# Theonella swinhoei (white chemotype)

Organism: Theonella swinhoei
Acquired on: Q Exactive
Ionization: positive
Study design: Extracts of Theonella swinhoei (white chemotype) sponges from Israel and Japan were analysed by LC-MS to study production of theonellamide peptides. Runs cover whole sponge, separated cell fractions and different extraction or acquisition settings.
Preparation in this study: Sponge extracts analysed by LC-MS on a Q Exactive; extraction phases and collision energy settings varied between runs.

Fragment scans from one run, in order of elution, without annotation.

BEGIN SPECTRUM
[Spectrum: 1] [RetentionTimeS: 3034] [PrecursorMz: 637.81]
#Peak m/z,Height
133.0860,260
149.0233,258
157.1222,403
175.1328,1000
225.0426,167
233.1745,484
238.2524,177
282.2787,177
299.0614,162
340.3566,331
END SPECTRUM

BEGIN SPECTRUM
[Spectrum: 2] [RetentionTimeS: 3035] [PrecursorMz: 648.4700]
#Peak m/z,Height
227.2002,86
233.1745,238
264.2682,867
265.2728,174
278.2839,1000
279.2872,311
282.2790,106
307.2634,72
340.3564,105
509.4560,942
END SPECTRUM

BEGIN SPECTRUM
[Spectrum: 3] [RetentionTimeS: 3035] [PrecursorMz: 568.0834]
#Peak m/z,Height
157.1221,96
175.1328,216
224.2373,72
227.2004,1000
228.2038,121
238.2526,131
309.2786,156
425.8261,103
457.2846,93
513.3492,142
END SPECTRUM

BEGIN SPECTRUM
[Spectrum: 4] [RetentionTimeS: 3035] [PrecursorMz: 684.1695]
#Peak m/z,Height
149.0233,137
157.1224,133
175.1329,298
233.1745,133
278.2842,174
299.0610,132
355.0695,150
359.0282,181
604.5271,1000
605.5308,426
END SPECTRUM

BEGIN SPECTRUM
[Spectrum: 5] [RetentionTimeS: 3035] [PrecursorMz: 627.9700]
#Peak m/z,Height
175.1329,172
227.2003,1000
228.2035,137
278.2840,359
431.2575,367
461.3044,467
462.3078,206
499.2393,302
527.3877,179
571.3768,161
END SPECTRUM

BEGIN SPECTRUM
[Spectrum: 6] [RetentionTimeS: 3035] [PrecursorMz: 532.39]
#Peak m/z,Height
157.1221,192
175.1329,462
177.0885,133
227.2003,1000
228.2037,136
233.1738,152
251.0464,169
255.2316,140
413.2682,225
426.7973,217
END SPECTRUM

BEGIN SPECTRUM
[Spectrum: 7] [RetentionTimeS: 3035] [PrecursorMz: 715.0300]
#Peak m/z,Height
149.0231,73
157.1221,101
175.1329,264
184.0733,1000
227.2003,593
228.2039,51
233.1745,121
307.2637,42
END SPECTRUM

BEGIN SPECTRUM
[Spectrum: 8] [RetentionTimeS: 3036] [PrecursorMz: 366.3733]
#Peak m/z,Height
57.0707,713
69.0707,965
71.0863,566
81.0705,535
83.0862,1000
95.0861,530
97.1017,830
111.1171,380
121.1015,367
135.1171,405
END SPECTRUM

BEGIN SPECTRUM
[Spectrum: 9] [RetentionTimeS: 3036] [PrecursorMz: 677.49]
#Peak m/z,Height
227.2004,662
228.2038,136
255.2316,713
256.2350,167
264.2680,52
278.2839,1000
290.2838,192
291.2872,43
292.2992,90
546.5249,50
END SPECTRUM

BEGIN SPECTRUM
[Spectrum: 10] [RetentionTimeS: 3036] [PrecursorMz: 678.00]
#Peak m/z,Height
227.2004,457
228.2038,114
255.2316,468
256.2350,130
278.2839,1000
279.2877,84
290.2839,142
292.2992,87
340.3568,53
546.5255,44
END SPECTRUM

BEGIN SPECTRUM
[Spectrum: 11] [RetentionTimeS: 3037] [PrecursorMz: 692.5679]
#Peak m/z,Height
57.0343,48
59.0500,304
87.0446,50
117.0911,47
184.0735,113
227.2004,992
228.2038,160
255.2317,1000
256.2350,181
END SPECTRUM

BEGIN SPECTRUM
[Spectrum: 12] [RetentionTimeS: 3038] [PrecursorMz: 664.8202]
#Peak m/z,Height
175.1329,86
264.2684,130
278.2840,1000
279.2873,405
280.2911,48
292.2995,70
359.0281,76
439.2032,41
END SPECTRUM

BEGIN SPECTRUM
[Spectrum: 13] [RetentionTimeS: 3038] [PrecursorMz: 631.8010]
#Peak m/z,Height
133.0860,172
149.0233,315
157.1224,416
175.1329,1000
227.2004,350
228.2041,251
233.1747,405
264.2685,358
278.2841,207
500.2419,162
END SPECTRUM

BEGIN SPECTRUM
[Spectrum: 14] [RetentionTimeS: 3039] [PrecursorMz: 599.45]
#Peak m/z,Height
157.1223,334
175.1329,813
227.2003,256
233.1747,302
255.2315,310
305.2583,170
323.2692,291
415.2386,160
471.3019,1000
527.3648,504
END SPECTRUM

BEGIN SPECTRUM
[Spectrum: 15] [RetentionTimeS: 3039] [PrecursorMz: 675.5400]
#Peak m/z,Height
175.1328,64
227.2004,984
228.2038,164
255.2316,1000
256.2349,185
264.2680,49
278.2839,313
279.2872,53
290.2838,231
292.2985,53
END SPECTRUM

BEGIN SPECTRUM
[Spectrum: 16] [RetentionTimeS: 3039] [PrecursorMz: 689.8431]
#Peak m/z,Height
175.1328,53
184.0733,207
227.2004,939
255.2316,1000
278.2843,51
290.2837,48
END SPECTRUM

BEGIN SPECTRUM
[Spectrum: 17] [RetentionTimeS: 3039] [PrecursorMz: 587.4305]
#Peak m/z,Height
133.0861,139
149.0235,128
157.1225,318
175.1329,657
227.2005,1000
228.2039,643
233.1749,202
255.2315,99
427.2508,134
513.3511,187
END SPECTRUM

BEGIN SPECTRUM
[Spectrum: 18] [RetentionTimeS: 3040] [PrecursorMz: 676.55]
#Peak m/z,Height
175.1329,106
227.2004,945
228.2039,175
255.2317,1000
256.2349,207
264.2679,79
278.2839,412
279.2872,92
290.2839,391
291.2874,85
END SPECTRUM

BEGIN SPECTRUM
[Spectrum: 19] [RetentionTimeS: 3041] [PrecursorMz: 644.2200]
#Peak m/z,Height
157.1224,62
175.1330,160
227.2004,63
233.1744,49
255.2311,45
264.2681,105
278.2840,1000
279.2877,190
290.2836,89
292.2995,84
END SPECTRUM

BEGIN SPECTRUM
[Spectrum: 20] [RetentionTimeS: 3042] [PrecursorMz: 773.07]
#Peak m/z,Height
167.0338,952
175.1329,1000
184.0733,803
227.2002,307
233.1745,484
299.0612,204
307.2627,416
365.2104,406
413.2654,393
587.4449,183
END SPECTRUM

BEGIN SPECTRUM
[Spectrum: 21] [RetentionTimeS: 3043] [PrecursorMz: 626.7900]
#Peak m/z,Height
175.1329,179
227.2005,1000
278.2842,189
355.0695,164
431.2575,278
461.3048,378
462.3080,137
499.2393,810
527.3885,152
571.3772,159
END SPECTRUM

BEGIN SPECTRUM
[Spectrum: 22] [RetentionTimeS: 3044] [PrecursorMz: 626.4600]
#Peak m/z,Height
175.1331,220
227.2004,1000
278.2841,222
355.0694,178
431.2579,315
443.1759,146
461.3048,406
499.2394,947
555.3022,149
571.3784,161
END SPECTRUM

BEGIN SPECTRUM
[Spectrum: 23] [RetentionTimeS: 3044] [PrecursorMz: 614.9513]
#Peak m/z,Height
175.1330,647
227.2005,1000
228.2039,198
233.1747,312
264.2685,268
299.0620,91
307.2628,117
500.2429,201
501.2465,279
572.5412,112
END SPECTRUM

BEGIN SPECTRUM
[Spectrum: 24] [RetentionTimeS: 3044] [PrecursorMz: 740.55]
#Peak m/z,Height
175.1331,107
184.0734,173
299.0616,285
313.2735,159
359.0283,117
549.4883,343
550.4915,198
551.5032,1000
552.5068,442
553.5101,82
END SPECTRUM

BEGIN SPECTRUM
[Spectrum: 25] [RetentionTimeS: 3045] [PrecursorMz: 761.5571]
#Peak m/z,Height
184.0733,612
223.0635,273
225.0427,326
227.2004,1000
285.0093,599
299.0614,785
309.2784,283
328.2841,299
355.0695,630
359.0280,436
END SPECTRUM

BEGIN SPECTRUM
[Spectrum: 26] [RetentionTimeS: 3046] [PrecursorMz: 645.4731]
#Peak m/z,Height
149.0233,56
157.1222,94
175.1329,237
184.0731,69
227.2007,91
233.1747,82
264.2685,122
278.2839,1000
279.2872,258
292.2994,90
END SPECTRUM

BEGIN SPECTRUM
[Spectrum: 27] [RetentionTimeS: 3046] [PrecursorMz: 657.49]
#Peak m/z,Height
157.1224,286
173.1326,79
175.1329,716
227.2005,1000
228.2039,184
233.1746,297
278.2840,231
290.2842,184
309.2259,68
328.2851,78
END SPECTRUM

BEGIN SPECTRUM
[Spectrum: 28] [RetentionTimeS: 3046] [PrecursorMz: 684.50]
#Peak m/z,Height
149.0233,229
157.1223,167
175.1329,406
278.2836,182
285.0091,214
299.0613,195
355.0694,203
359.0281,311
604.5272,1000
605.5309,469
END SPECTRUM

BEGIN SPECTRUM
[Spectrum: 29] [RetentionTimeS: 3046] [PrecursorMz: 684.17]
#Peak m/z,Height
149.0234,158
175.1329,353
278.2839,280
279.2874,165
285.0096,156
299.0616,168
355.0695,189
359.0283,281
604.5270,1000
605.5304,452
END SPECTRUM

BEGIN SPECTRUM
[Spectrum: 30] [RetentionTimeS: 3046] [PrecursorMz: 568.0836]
#Peak m/z,Height
133.0859,50
149.0233,73
157.1224,120
175.1329,217
227.2005,1000
228.2038,108
233.1748,64
407.8169,43
422.8036,42
425.8276,63
END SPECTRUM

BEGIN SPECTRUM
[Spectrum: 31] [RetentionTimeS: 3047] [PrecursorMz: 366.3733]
#Peak m/z,Height
57.0707,563
69.0706,847
71.0863,518
81.0705,468
83.0861,1000
95.0861,528
97.1017,886
109.1015,375
121.1014,336
135.1169,383
END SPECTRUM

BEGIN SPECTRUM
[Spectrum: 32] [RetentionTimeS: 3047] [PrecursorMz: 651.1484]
#Peak m/z,Height
149.0235,148
157.1224,393
175.1329,1000
227.2004,207
233.1747,424
264.2684,550
265.2717,198
278.2843,179
509.4563,469
510.4609,188
END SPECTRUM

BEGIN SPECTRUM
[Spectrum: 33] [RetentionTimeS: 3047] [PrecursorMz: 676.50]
#Peak m/z,Height
175.1329,263
199.1692,416
227.2004,485
255.2317,543
278.2839,1000
279.2876,200
283.2628,531
290.2838,769
291.2871,182
292.2990,155
END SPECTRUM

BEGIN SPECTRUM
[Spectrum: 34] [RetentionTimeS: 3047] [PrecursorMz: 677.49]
#Peak m/z,Height
175.1329,56
199.1691,105
227.2003,132
255.2315,130
264.2682,51
278.2839,1000
279.2880,53
283.2627,126
290.2839,157
292.2992,112
END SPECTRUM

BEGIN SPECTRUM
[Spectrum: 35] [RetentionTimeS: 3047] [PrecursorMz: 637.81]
#Peak m/z,Height
149.0234,319
157.1223,410
175.1329,1000
223.0635,214
226.2529,311
233.1746,454
238.2527,331
282.2789,481
294.2788,318
579.5452,234
END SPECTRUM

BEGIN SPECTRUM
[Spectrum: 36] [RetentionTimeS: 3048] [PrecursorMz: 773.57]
#Peak m/z,Height
167.0340,289
175.1330,1000
184.0735,788
227.2003,410
233.1745,359
307.2626,503
342.3000,384
354.3001,698
365.2113,425
413.2676,320
END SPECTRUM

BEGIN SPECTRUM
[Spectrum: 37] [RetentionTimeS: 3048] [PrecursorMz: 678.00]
#Peak m/z,Height
175.1330,48
199.1691,42
227.2007,44
264.2685,53
278.2840,1000
279.2875,94
283.2631,49
290.2838,106
292.2995,107
END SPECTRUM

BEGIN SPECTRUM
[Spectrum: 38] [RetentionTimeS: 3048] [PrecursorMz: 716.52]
#Peak m/z,Height
149.0235,43
175.1332,88
184.0734,1000
199.1693,336
227.2005,309
228.2039,45
309.2785,379
END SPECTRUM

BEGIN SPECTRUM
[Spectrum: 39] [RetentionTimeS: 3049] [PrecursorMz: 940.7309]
#Peak m/z,Height
89.0604,57
227.2004,1000
228.2038,150
255.2317,438
256.2351,66
283.2629,951
284.2663,178
END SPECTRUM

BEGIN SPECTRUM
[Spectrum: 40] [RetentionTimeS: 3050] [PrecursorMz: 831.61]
#Peak m/z,Height
175.1330,796
184.0735,162
225.0427,239
227.2004,1000
233.1744,368
285.0098,166
299.0612,303
307.2628,777
355.0695,225
359.0283,203
END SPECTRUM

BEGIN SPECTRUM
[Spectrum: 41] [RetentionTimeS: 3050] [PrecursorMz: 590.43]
#Peak m/z,Height
175.1330,1000
227.2006,180
233.1748,433
238.2529,430
250.2529,568
265.1798,523
413.2655,191
544.5074,184
573.5361,384
574.5456,144
END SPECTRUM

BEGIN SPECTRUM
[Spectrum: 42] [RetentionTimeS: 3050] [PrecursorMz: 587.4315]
#Peak m/z,Height
133.0860,217
149.0233,176
157.1223,403
175.1329,777
227.2005,1000
228.2038,696
233.1745,255
250.2529,230
362.1413,129
587.4379,159
END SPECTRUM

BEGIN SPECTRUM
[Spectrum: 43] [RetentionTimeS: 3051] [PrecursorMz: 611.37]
#Peak m/z,Height
157.1224,76
175.1329,163
227.2005,333
285.0092,78
299.0616,77
355.0697,84
443.1768,350
444.1801,107
499.2395,1000
500.2428,389
END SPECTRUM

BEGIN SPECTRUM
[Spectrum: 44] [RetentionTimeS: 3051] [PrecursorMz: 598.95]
#Peak m/z,Height
157.1223,293
175.1329,587
209.1899,275
233.1748,240
305.2587,596
323.2690,1000
324.2482,580
341.2794,532
371.3270,242
527.3632,406
END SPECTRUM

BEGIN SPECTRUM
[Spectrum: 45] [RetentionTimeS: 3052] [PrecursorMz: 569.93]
#Peak m/z,Height
121.1014,64
133.0860,93
149.0233,116
157.1224,148
175.1330,292
227.2005,1000
228.2038,186
233.1746,106
422.8037,50
513.3482,46
END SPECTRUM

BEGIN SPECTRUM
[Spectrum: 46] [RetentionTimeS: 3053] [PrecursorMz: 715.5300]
#Peak m/z,Height
149.0234,131
157.1225,150
175.1331,399
184.0734,542
227.2005,1000
228.2038,123
233.1745,161
283.2620,48
291.2164,45
307.2633,74
END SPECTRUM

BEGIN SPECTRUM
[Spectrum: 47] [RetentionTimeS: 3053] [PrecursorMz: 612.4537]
#Peak m/z,Height
157.1224,86
175.1330,201
227.2005,541
299.0614,94
355.0693,88
443.1768,399
444.1805,125
499.2395,1000
500.2429,441
501.2454,85
END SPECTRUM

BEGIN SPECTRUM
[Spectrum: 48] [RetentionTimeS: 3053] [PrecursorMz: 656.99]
#Peak m/z,Height
157.1223,240
159.1379,58
175.1329,522
227.2004,1000
228.2039,145
233.1745,220
278.2839,232
290.2839,302
291.2870,73
328.2844,110
END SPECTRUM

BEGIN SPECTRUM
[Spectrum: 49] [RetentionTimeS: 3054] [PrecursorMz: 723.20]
#Peak m/z,Height
175.1330,256
184.0734,1000
185.0772,117
227.2005,121
278.2839,105
313.2733,372
549.4879,422
550.4906,199
551.5031,986
552.5070,403
END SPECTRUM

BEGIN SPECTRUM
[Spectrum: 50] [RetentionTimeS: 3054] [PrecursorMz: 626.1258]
#Peak m/z,Height
149.0233,158
157.1223,164
175.1329,300
227.2005,1000
264.2686,222
278.2842,370
285.0092,154
355.0695,198
430.2176,240
499.2396,768
END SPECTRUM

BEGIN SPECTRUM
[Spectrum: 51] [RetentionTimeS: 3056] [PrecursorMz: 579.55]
#Peak m/z,Height
175.1330,105
226.2529,119
238.2528,1000
239.2562,173
504.5136,236
505.5160,93
532.5087,179
533.5123,72
561.5358,189
562.5392,70
END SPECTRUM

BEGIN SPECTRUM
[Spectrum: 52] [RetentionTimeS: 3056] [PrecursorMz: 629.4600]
#Peak m/z,Height
149.0232,137
175.1329,168
227.2004,1000
228.2038,181
264.2681,80
278.2841,157
443.1768,109
499.2392,655
500.2426,274
555.3025,107
END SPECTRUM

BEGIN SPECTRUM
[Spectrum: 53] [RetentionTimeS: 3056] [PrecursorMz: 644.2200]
#Peak m/z,Height
157.1224,63
175.1330,152
233.1749,49
264.2682,173
278.2840,1000
279.2871,173
290.2841,54
292.2996,82
376.2515,49
END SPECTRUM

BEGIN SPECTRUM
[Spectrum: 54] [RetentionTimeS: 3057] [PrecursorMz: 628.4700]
#Peak m/z,Height
149.0233,91
175.1330,192
227.2005,1000
228.2037,160
264.2683,246
278.2840,408
279.2864,94
443.1758,91
499.2395,537
500.2435,192
END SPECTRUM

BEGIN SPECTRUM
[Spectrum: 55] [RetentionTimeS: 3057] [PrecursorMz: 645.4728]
#Peak m/z,Height
157.1221,66
175.1329,167
184.0734,67
227.2001,50
233.1745,46
264.2683,210
265.2720,44
278.2840,1000
279.2872,228
292.2993,78
END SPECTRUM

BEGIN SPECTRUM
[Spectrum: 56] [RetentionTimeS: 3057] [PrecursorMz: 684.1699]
#Peak m/z,Height
149.0234,218
175.1329,435
278.2840,254
355.0696,249
359.0278,246
416.1468,337
457.2645,445
604.5269,1000
605.5304,422
682.4042,228
END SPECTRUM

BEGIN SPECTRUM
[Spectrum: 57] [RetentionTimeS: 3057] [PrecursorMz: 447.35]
#Peak m/z,Height
95.0860,53
149.0233,282
149.0430,41
167.0553,61
227.2004,1000
228.2038,170
313.2733,151
359.0282,107
360.0290,51
361.0258,45
END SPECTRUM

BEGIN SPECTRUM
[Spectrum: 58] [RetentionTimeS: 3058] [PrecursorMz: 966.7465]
#Peak m/z,Height
81.0705,48
89.0603,49
95.0861,55
227.2005,1000
228.2039,146
309.2786,641
310.2820,135
END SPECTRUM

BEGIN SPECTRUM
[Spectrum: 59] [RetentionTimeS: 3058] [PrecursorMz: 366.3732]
#Peak m/z,Height
57.0707,824
69.0706,962
71.0863,660
81.0705,618
83.0862,1000
85.1018,360
95.0861,601
97.1017,840
109.1016,461
111.1171,371
END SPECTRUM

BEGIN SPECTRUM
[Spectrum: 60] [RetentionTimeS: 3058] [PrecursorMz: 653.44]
#Peak m/z,Height
149.0233,125
157.1224,232
175.1330,555
223.0632,130
227.2004,1000
233.1745,225
264.2675,84
290.2840,191
328.2834,95
618.4664,122
END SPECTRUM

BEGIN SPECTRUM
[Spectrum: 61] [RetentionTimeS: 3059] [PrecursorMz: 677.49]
#Peak m/z,Height
199.1692,108
227.2006,61
264.2682,96
278.2839,1000
283.2628,140
290.2838,228
291.2870,77
292.2993,135
546.5247,91
675.4218,72
END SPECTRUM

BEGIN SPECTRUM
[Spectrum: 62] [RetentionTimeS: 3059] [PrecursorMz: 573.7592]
#Peak m/z,Height
133.0860,173
149.0234,208
157.1222,484
175.1329,1000
176.1362,86
227.2006,260
233.1745,389
265.1796,860
266.1831,118
295.0955,136
END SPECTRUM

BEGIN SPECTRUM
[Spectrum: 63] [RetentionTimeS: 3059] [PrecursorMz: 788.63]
#Peak m/z,Height
175.1331,53
184.0733,62
227.2004,1000
228.2037,158
307.2628,485
308.2661,109
399.1801,53
END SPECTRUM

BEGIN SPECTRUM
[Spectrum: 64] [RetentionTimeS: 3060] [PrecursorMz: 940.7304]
#Peak m/z,Height
87.0446,49
89.0603,71
95.0861,44
113.0601,47
227.2004,998
228.2039,147
255.2318,72
283.2628,1000
284.2661,190
END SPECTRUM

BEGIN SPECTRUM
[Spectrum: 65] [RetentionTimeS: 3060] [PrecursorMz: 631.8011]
#Peak m/z,Height
133.0860,112
149.0234,220
157.1223,356
175.1329,719
227.2004,1000
228.2038,304
233.1745,269
255.2317,865
256.2352,191
264.2681,145
END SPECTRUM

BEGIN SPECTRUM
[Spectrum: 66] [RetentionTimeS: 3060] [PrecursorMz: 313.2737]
#Peak m/z,Height
57.0707,1000
69.0706,517
71.0863,748
81.0705,335
83.0862,462
85.1018,392
91.0547,606
95.0860,411
97.1016,348
149.0233,255
END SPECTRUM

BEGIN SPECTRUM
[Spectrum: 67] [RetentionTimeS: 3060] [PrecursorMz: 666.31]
#Peak m/z,Height
175.1327,292
264.2684,281
278.2839,1000
279.2872,635
280.2912,168
359.0282,379
416.1471,608
430.2170,171
457.2645,468
632.4806,269
END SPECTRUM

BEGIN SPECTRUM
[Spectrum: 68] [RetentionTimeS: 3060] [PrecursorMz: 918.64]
#Peak m/z,Height
219.1742,164
399.1797,1000
400.1829,239
455.2423,338
456.2455,98
511.3052,326
512.3084,117
567.3677,74
623.4300,60
END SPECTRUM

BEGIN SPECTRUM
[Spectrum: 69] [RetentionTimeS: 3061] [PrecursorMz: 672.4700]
#Peak m/z,Height
149.0233,178
157.1223,49
175.1327,175
227.2005,682
228.2033,124
233.1743,57
276.2676,51
278.2843,292
290.2839,1000
291.2885,60
END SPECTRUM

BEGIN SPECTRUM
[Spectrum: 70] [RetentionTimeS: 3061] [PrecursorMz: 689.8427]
#Peak m/z,Height
149.0233,128
175.1329,245
184.0733,1000
199.1692,511
227.2004,386
255.2317,346
278.2839,388
283.2629,725
290.2839,883
291.2872,171
END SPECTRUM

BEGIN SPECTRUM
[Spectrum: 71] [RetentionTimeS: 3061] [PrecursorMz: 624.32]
#Peak m/z,Height
149.0233,160
175.1329,240
195.0838,418
355.0695,143
358.1953,639
359.1991,159
374.1542,192
386.2270,155
430.2168,1000
431.2194,329
END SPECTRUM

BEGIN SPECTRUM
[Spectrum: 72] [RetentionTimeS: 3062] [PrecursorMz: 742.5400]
#Peak m/z,Height
175.1328,162
184.0733,1000
285.0093,767
286.0099,131
299.0614,386
355.0695,638
356.0701,150
359.0280,415
551.5027,476
552.5067,237
END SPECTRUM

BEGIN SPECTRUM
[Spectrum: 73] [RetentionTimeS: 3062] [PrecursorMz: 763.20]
#Peak m/z,Height
223.0636,379
285.0093,1000
286.0096,500
287.0072,380
299.0614,769
300.0619,454
355.0697,817
356.0701,637
357.0676,548
359.0278,425
END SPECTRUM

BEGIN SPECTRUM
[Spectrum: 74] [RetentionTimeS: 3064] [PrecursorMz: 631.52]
#Peak m/z,Height
157.1224,59
175.1330,150
227.2005,1000
228.2038,221
233.1746,60
255.2317,972
256.2350,185
278.2842,40
END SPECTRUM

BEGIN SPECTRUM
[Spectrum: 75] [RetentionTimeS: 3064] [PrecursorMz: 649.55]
#Peak m/z,Height
175.1329,53
227.2003,868
228.2038,167
255.2315,1000
256.2349,186
END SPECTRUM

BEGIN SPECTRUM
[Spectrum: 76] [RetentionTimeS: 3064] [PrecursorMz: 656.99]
#Peak m/z,Height
157.1223,264
175.1328,612
227.2004,1000
228.2035,121
233.1745,278
278.2834,235
290.2840,283
291.2868,72
518.3541,98
654.4999,191
END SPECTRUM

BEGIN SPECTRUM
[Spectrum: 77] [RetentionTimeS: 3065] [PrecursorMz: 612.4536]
#Peak m/z,Height
157.1224,161
175.1329,399
227.2004,1000
233.1745,189
285.0093,187
299.0612,207
355.0695,194
443.1764,187
499.2394,438
500.2431,207
END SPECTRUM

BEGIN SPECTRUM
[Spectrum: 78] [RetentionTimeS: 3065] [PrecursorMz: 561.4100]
#Peak m/z,Height
117.0913,527
149.0233,83
157.1224,174
175.1328,338
227.2005,312
233.1745,112
255.2316,1000
256.2350,132
413.2669,82
431.2713,191
END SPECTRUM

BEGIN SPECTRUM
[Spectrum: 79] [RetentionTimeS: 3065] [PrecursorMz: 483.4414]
#Peak m/z,Height
59.0500,1000
69.0706,406
81.0705,787
83.0861,485
95.0860,898
97.1017,494
109.1015,613
121.1014,254
123.1170,367
135.1168,259
END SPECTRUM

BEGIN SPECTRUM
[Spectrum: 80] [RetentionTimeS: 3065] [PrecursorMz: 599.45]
#Peak m/z,Height
133.0861,160
149.0234,183
157.1223,443
175.1329,1000
227.2006,326
233.1746,382
255.2317,342
471.3026,144
527.3644,375
528.3689,107
END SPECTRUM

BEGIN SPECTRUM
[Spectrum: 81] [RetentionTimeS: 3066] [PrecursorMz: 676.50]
#Peak m/z,Height
175.1328,153
227.2003,99
255.2320,87
264.2683,413
278.2838,527
279.2878,120
283.2624,74
290.2839,1000
291.2872,195
292.2988,103
END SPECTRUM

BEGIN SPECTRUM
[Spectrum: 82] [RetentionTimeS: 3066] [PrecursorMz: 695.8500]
#Peak m/z,Height
149.0234,253
157.1224,307
175.1330,770
184.0734,1000
227.2005,446
233.1747,371
278.2840,589
292.2991,227
616.5272,347
679.5900,249
END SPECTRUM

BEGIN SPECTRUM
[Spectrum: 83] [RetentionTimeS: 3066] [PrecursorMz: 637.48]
#Peak m/z,Height
133.0860,123
149.0233,255
157.1223,379
175.1329,1000
223.0636,128
227.2002,106
233.1744,470
238.2527,120
270.2786,119
282.2785,217
END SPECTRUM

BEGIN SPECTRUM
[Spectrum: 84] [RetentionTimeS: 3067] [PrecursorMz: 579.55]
#Peak m/z,Height
175.1329,125
226.2529,123
238.2528,1000
239.2561,185
250.2528,97
504.5139,233
505.5175,96
532.5084,181
561.5348,176
562.5389,82
END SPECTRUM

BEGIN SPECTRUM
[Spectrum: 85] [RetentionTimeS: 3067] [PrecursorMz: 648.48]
#Peak m/z,Height
227.2004,914
228.2038,145
255.2316,1000
256.2349,178
END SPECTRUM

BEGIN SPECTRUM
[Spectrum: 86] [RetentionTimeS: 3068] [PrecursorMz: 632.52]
#Peak m/z,Height
175.1329,80
227.2004,905
228.2038,172
255.2316,1000
256.2349,207
END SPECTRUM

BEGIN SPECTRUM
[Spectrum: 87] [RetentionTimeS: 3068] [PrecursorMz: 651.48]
#Peak m/z,Height
135.0803,122
157.1223,62
175.1331,122
227.2005,979
228.2039,549
229.2062,67
233.1747,80
255.2316,1000
256.2350,686
257.2372,109
END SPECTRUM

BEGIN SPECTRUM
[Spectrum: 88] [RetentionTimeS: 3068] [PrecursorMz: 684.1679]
#Peak m/z,Height
175.1329,530
357.1874,339
416.1470,437
457.2643,648
488.3283,563
489.3321,275
602.5127,377
604.5272,1000
605.5309,408
682.4045,794
END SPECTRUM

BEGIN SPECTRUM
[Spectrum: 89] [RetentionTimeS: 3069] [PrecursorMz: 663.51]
#Peak m/z,Height
175.1329,88
264.2684,197
265.2719,56
278.2840,1000
279.2874,250
290.2839,69
291.2871,65
292.2995,121
521.4564,46
523.4710,70
END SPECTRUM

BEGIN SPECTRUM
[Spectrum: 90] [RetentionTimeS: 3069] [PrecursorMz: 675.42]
#Peak m/z,Height
175.1327,106
227.2005,109
228.2034,51
233.1747,43
255.2322,57
264.2683,191
278.2840,262
290.2838,478
292.2990,54
675.4225,1000
END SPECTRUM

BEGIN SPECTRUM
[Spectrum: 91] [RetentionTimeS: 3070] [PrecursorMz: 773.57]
#Peak m/z,Height
175.1330,629
184.0734,397
227.2006,1000
228.2041,192
233.1746,277
299.0619,146
307.2625,500
342.2999,876
351.1944,143
354.2998,466
END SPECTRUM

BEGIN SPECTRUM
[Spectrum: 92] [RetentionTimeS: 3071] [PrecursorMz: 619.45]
#Peak m/z,Height
175.1329,1000
176.1367,99
227.2003,190
233.1743,394
251.1849,91
291.2164,92
309.2258,65
367.2681,68
573.5397,64
617.5939,70
END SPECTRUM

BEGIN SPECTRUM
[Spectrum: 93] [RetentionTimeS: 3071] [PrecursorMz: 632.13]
#Peak m/z,Height
175.1329,55
227.2005,953
228.2038,176
255.2317,1000
256.2350,205
END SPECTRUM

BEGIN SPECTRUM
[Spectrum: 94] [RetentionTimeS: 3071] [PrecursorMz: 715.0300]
#Peak m/z,Height
149.0234,118
157.1224,196
168.0785,101
175.1330,494
184.0734,679
227.2005,1000
233.1743,186
262.2526,79
283.2630,79
307.2628,135
END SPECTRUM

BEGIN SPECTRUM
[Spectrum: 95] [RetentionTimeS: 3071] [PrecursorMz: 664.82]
#Peak m/z,Height
175.1329,108
264.2683,179
265.2721,53
278.2840,1000
279.2872,294
292.2993,120
359.0278,59
416.1469,119
457.2638,91
523.4719,81
END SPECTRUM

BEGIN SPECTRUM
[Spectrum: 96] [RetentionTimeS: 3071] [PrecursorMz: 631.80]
#Peak m/z,Height
175.1328,40
227.2004,935
228.2037,166
255.2316,1000
256.2349,180
END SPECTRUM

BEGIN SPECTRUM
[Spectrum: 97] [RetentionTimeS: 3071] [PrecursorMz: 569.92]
#Peak m/z,Height
133.0861,97
149.0233,92
157.1223,172
175.1328,353
227.2004,1000
228.2037,217
233.1746,112
265.1794,60
266.1827,62
513.3467,69
END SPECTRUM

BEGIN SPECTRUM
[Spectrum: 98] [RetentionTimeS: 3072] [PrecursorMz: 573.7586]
#Peak m/z,Height
133.0860,200
149.0234,171
157.1223,504
159.1377,89
175.1329,1000
227.2003,213
233.1744,373
265.1787,159
295.0959,84
363.1706,113
END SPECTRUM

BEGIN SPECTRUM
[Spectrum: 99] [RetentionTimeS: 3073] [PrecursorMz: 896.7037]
#Peak m/z,Height
89.0604,42
227.2003,649
228.2037,89
255.2316,1000
256.2351,169
283.2628,587
284.2663,120
END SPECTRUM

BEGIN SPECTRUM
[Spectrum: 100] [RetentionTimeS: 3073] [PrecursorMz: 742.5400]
#Peak m/z,Height
175.1329,132
184.0732,1000
227.2003,133
285.0091,499
299.0614,372
355.0694,414
356.0699,118
359.0276,330
551.5026,615
552.5063,343
END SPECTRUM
